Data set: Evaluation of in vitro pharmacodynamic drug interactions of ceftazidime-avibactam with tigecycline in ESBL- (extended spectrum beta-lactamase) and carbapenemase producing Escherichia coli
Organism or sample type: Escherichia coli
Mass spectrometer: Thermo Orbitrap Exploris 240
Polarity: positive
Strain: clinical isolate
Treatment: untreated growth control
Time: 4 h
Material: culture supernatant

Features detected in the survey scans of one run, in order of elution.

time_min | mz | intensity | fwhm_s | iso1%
12.62 | 562.277 | 1.3e6 | 12 | 49
12.62 | 517.772 | 1.3e6 | 10 | 45
12.63 | 400.230 | 6.9e5 | 7 | -
12.65 | 373.171 | 7.1e5 | 6 | 15
12.67 | 192.086 | 1.5e6 | 6 | 10
12.67 | 299.100 | 8.1e5 | 11 | -
12.67 | 415.211 | 5.1e5 | 9 | -
12.68 | 188.176 | 3.3e6 | 5 | 9
12.68 | 334.179 | 1.5e6 | 9 | 43
12.68 | 157.108 | 1.0e6 | 6 | 12
12.68 | 148.060 | 9.5e5 | 21 | -
12.68 | 414.234 | 5.4e5 | 10 | 29
12.70 | 395.203 | 1.4e6 | 7 | 17
12.70 | 532.267 | 9.4e5 | 9 | 55
12.70 | 386.239 | 7.5e5 | 11 | -
12.70 | 456.724 | 7.1e5 | 7 | 65
12.71 | 727.888 | 8.3e5 | 15 | 75
12.71 | 245.113 | 6.5e5 | 8 | -
12.73 | 483.243 | 7.5e5 | 16 | 58
12.73 | 247.140 | 5.4e5 | 6 | -
12.73 | 485.235 | 5.2e5 | 15 | 48
12.74 | 411.223 | 6.4e6 | 8 | 20
12.74 | 329.193 | 7.8e5 | 7 | -
12.74 | 84.081 | 5.3e5 | 10 | -
12.76 | 386.132 | 9.7e5 | 9 | 14
12.77 | 226.155 | 5.2e6 | 7 | 12
12.77 | 245.163 | 3.1e6 | 7 | 8
12.77 | 70.064 | 1.7e6 | 7 | -
12.77 | 303.112 | 6.9e5 | 7 | 15
12.77 | 487.323 | 6.3e5 | 6 | 25
12.77 | 519.259 | 6.2e5 | 13 | 32
12.77 | 61.042 | 5.6e5 | 7 | -
12.79 | 407.195 | 2.7e6 | 8 | 16
12.79 | 122.586 | 1.4e6 | 7 | -
12.79 | 506.245 | 9.7e5 | 6 | 31
12.81 | 333.213 | 5.3e6 | 8 | 16
12.81 | 235.092 | 1.7e6 | 7 | 10
12.82 | 421.186 | 2.3e6 | 7 | 14
12.82 | 219.134 | 1.1e6 | 20 | 13
12.82 | 532.283 | 8.8e5 | 7 | 19
12.82 | 385.195 | 5.5e5 | 11 | -
12.82 | 271.103 | 5.4e5 | 7 | -
12.82 | 457.251 | 5.3e5 | 7 | -
12.84 | 86.096 | 4.7e6 | 12 | -
12.84 | 72.081 | 3.4e6 | 18 | -
12.84 | 367.197 | 1.7e6 | 6 | 17
12.84 | 267.109 | 1.3e6 | 9 | 10
12.84 | 262.139 | 8.0e5 | 7 | 19
12.84 | 590.788 | 6.8e5 | 11 | 80
12.85 | 212.066 | 7.0e5 | 7 | -
12.85 | 393.180 | 6.3e5 | 7 | -
12.87 | 150.058 | 3.1e6 | 13 | -
12.88 | 116.072 | 6.4e5 | 5 | -
12.90 | 245.077 | 1.1e6 | 5 | -
12.90 | 258.145 | 5.6e5 | 7 | -
12.91 | 416.748 | 6.7e5 | 9 | 41
12.93 | 310.187 | 3.7e6 | 6 | 14
12.93 | 386.214 | 2.0e6 | 6 | -
12.93 | 227.114 | 1.2e6 | 7 | 14
12.93 | 374.214 | 1.2e6 | 5 | -
12.94 | 166.086 | 5.8e6 | 27 | -
12.94 | 285.203 | 1.6e6 | 5 | -
12.94 | 278.153 | 8.5e5 | 5 | -
12.94 | 221.077 | 6.5e5 | 7 | -
12.99 | 70.065 | 4.6e6 | 71 | -
12.99 | 157.108 | 2.2e6 | 8 | -
12.99 | 130.097 | 1.9e6 | 8 | -
12.99 | 197.101 | 1.0e6 | 9 | -
12.99 | 355.250 | 9.9e5 | 6 | -
12.99 | 60.055 | 9.8e5 | 5 | -
12.99 | 364.135 | 6.8e5 | 7 | -
13.01 | 175.113 | 6.1e6 | 5 | -
13.01 | 523.341 | 4.7e6 | 6 | 21
13.01 | 697.453 | 1.6e6 | 6 | 31
13.01 | 175.112 | 1.6e6 | 8 | -
13.01 | 175.087 | 1.4e6 | 7 | -
13.01 | 175.151 | 1.3e6 | 7 | -
13.01 | 180.135 | 9.7e5 | 8 | -
13.01 | 512.293 | 9.1e5 | 6 | 18
13.01 | 112.087 | 6.6e5 | 8 | -
13.01 | 371.212 | 6.2e5 | 7 | -
13.01 | 686.404 | 6.0e5 | 4 | -
13.02 | 175.114 | 4.2e6 | 7 | -
13.02 | 175.124 | 3.7e6 | 8 | -
13.04 | 399.238 | 2.4e6 | 9 | -
13.04 | 115.086 | 8.4e5 | 15 | -
13.04 | 175.152 | 5.8e5 | 5 | -
13.05 | 171.149 | 8.8e5 | 6 | -
13.05 | 175.149 | 8.7e5 | 8 | -
13.07 | 86.096 | 4.4e6 | 4 | -
13.07 | 150.058 | 3.2e6 | 23 | -
13.07 | 72.081 | 3.0e6 | 7 | -
13.07 | 633.338 | 7.1e5 | 7 | 62
13.08 | 421.186 | 6.8e5 | 6 | -
13.10 | 375.223 | 1.6e6 | 7 | 14
13.10 | 285.084 | 1.5e6 | 8 | 11
13.12 | 244.165 | 6.2e6 | 19 | 11
13.12 | 401.214 | 1.3e6 | 5 | 16
13.12 | 416.225 | 8.2e5 | 10 | 22
13.12 | 429.245 | 6.4e5 | 6 | 21
